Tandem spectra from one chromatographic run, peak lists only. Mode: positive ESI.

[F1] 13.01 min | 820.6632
Big peaks [> 33 %] at m/z 820.665.
Small peaks [≤ 8 %] at m/z 173.988; 215.999.

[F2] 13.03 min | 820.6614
Big peaks [> 33 %] at m/z 820.664.
Mid-size peaks [8–33 %] at m/z 173.988.
Small peaks [≤ 8 %] at m/z 215.996; 633.506; 817.441.

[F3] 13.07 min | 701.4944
Big peaks [> 33 %] at m/z 633.506; 634.509.
Small peaks [≤ 8 %] at m/z 635.515; 355.288; 439.381; 383.315.

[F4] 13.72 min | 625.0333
Big peaks [> 33 %] at m/z 622.029.
Mid-size peaks [8–33 %] at m/z 623.031; 540.006.
Small peaks [≤ 8 %] at m/z 477.988.

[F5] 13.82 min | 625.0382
Big peaks [> 33 %] at m/z 622.029.
Mid-size peaks [8–33 %] at m/z 623.032; 540.006.
Small peaks [≤ 8 %] at m/z 477.990; 558.016.

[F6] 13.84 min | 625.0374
Big peaks [> 33 %] at m/z 622.029.
Mid-size peaks [8–33 %] at m/z 623.032; 540.006.
Small peaks [≤ 8 %] at m/z 558.017; 477.989.

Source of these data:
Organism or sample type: Bos taurus (cow) with fermenting bacteria
Acquired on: maXis
This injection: material: organic milk; brand: Horizon; extract: ethanol-water (9:1); method: C18 reverse phase, positive ESI, maXis Impact
Dataset: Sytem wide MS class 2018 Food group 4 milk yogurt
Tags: yogurt, milk, food, GFOP
Repository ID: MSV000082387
